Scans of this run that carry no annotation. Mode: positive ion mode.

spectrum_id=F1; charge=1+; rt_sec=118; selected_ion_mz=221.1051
│ Ion m/z │ rel. int. │
│ 175.112 │ 100 │
│ 221.105 │ 97 │
│ 140.143 │ 16 │
│ 90.977 │ 16 │
│ 160.089 │ 12 │
│ 174.104 │ 10 │
│ 207.102 │ 8 │
│ 169.133 │ 3 │

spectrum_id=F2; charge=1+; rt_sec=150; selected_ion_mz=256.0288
│ Ion m/z │ rel. int. │
│ 256.029 │ 100 │
│ 179.060 │ 79 │
│ 150.033 │ 37 │
│ 76.022 │ 28 │
│ 178.056 │ 17 │
│ 149.030 │ 13 │
│ 180.067 │ 8 │
│ 104.017 │ 6 │
│ 77.025 │ 6 │
│ 166.982 │ 3 │

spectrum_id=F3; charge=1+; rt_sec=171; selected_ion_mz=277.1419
│ Ion m/z │ rel. int. │
│ 277.141 │ 100 │
│ 84.960 │ 32 │
│ 107.049 │ 23 │
│ 253.980 │ 19 │
│ 225.985 │ 9 │
│ 271.990 │ 8 │
│ 102.970 │ 5 │
│ 259.075 │ 4 │
│ 243.996 │ 4 │
│ 258.056 │ 3 │

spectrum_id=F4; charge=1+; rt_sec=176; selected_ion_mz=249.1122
│ Ion m/z │ rel. int. │
│ 213.091 │ 100 │
│ 189.091 │ 77 │
│ 133.065 │ 77 │
│ 203.107 │ 76 │
│ 105.034 │ 73 │
│ 231.102 │ 72 │
│ 185.095 │ 65 │
│ 111.044 │ 62 │
│ 249.110 │ 53 │
│ 83.049 │ 23 │

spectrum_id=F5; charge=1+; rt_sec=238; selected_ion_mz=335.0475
│ Ion m/z │ rel. int. │
│ 267.061 │ 100 │
│ 211.977 │ 23 │
│ 193.966 │ 13 │
│ 277.141 │ 6 │
│ 317.210 │ 6 │
│ 268.039 │ 5 │
│ 105.070 │ 4 │
│ 107.086 │ 4 │
│ 131.086 │ 4 │
│ 119.086 │ 4 │

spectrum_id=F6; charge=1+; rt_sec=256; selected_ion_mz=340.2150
│ Ion m/z │ rel. int. │
│ 191.107 │ 100 │
│ 173.096 │ 38 │
│ 107.049 │ 25 │
│ 147.081 │ 12 │
│ 133.065 │ 10 │
│ 213.091 │ 8 │
│ 163.112 │ 6 │
│ 322.180 │ 5 │
│ 137.060 │ 4 │
│ 149.060 │ 4 │

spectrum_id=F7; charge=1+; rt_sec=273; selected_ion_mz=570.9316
│ Ion m/z │ rel. int. │
│ 88.022 │ 100 │
│ 316.930 │ 95 │
│ 334.940 │ 12 │
│ 357.956 │ 3 │
│ 123.042 │ 3 │

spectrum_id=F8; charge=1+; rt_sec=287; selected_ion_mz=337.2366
│ Ion m/z │ rel. int. │
│ 337.235 │ 100 │
│ 149.096 │ 11 │
│ 147.081 │ 6 │
│ 85.065 │ 6 │
│ 133.101 │ 6 │
│ 273.222 │ 5 │
│ 93.070 │ 5 │
│ 123.080 │ 5 │
│ 79.055 │ 5 │
│ 121.101 │ 5 │

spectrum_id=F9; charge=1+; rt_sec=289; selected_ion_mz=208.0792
│ Ion m/z │ rel. int. │
│ 84.960 │ 100 │
│ 208.079 │ 100 │
│ 143.997 │ 39 │
│ 102.970 │ 21 │
│ 125.986 │ 15 │
│ 120.981 │ 8 │
│ 162.008 │ 5 │
│ 149.060 │ 3 │

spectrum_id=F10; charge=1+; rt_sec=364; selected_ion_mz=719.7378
│ Ion m/z │ rel. int. │
│ 382.405 │ 100 │
│ 338.342 │ 87 │
│ 256.264 │ 38 │

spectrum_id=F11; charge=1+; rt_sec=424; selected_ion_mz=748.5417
│ Ion m/z │ rel. int. │
│ 705.501 │ 100 │
│ 327.078 │ 68 │
│ 579.360 │ 42 │
│ 453.219 │ 39 │
│ 85.101 │ 12 │
│ 251.047 │ 2 │

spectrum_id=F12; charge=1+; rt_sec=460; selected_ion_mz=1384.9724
│ Ion m/z │ rel. int. │
│ 495.267 │ 100 │
│ 705.501 │ 81 │
│ 706.505 │ 78 │
│ 664.458 │ 52 │
│ 439.203 │ 51 │
│ 663.453 │ 51 │
│ 496.270 │ 49 │
│ 607.391 │ 48 │
│ 327.078 │ 47 │
│ 551.329 │ 38 │

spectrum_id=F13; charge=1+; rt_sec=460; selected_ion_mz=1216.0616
│ Ion m/z │ rel. int. │
│ 552.608 │ 100 │
│ 553.611 │ 90 │
│ 296.332 │ 45 │
│ 297.336 │ 14 │
│ 534.598 │ 8 │
│ 535.597 │ 6 │
│ 300.326 │ 4 │
│ 296.300 │ 3 │
│ 282.315 │ 2 │
│ 296.366 │ 2 │

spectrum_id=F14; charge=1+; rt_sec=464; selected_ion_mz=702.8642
│ Ion m/z │ rel. int. │
│ 226.952 │ 100 │
│ 158.964 │ 51 │
│ 90.977 │ 40 │
│ 362.927 │ 20 │
│ 430.914 │ 6 │
│ 294.940 │ 5 │

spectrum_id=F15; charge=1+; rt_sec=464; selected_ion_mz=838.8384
│ Ion m/z │ rel. int. │
│ 226.952 │ 100 │
│ 158.964 │ 44 │
│ 90.977 │ 27 │
│ 362.927 │ 26 │
│ 430.914 │ 22 │
│ 294.939 │ 5 │
│ 498.902 │ 3 │

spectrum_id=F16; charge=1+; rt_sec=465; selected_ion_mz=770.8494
│ Ion m/z │ rel. int. │
│ 226.952 │ 100 │
│ 158.964 │ 45 │
│ 90.977 │ 34 │
│ 362.927 │ 22 │
│ 430.915 │ 14 │
│ 294.940 │ 5 │

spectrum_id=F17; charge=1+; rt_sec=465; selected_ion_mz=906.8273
│ Ion m/z │ rel. int. │
│ 226.952 │ 100 │
│ 158.964 │ 34 │
│ 362.927 │ 31 │
│ 90.977 │ 25 │
│ 430.915 │ 25 │
│ 362.881 │ 4 │
│ 294.939 │ 4 │
│ 683.195 │ 3 │
│ 200.951 │ 3 │
│ 367.711 │ 3 │

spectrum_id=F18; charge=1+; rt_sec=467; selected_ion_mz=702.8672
│ Ion m/z │ rel. int. │
│ 226.952 │ 100 │
│ 158.964 │ 49 │
│ 90.977 │ 46 │
│ 362.926 │ 20 │
│ 294.939 │ 6 │
│ 430.914 │ 4 │
│ 398.678 │ 4 │
│ 196.121 │ 3 │
│ 628.848 │ 3 │
│ 516.882 │ 3 │

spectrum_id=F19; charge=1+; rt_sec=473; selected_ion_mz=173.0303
│ Ion m/z │ rel. int. │
│ 150.014 │ 100 │
│ 122.019 │ 56 │
│ 132.004 │ 18 │
│ 149.941 │ 10 │
│ 99.003 │ 9 │
│ 90.903 │ 4 │
│ 131.930 │ 4 │
│ 173.030 │ 3 │

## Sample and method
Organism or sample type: Marinobacter
Instrument: Q Exactive
Study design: Small molecules were examined in the inhibitory zone of Marinobacter cultures. Cultures appear to be grown with and without 3 mM iron, with A and B series replicates, and compared by LC-MS/MS.
Preparation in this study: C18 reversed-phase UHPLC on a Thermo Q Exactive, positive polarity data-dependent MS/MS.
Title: Bacterial inhibitory zone exp 20190118
Keywords: bacteria
MassIVE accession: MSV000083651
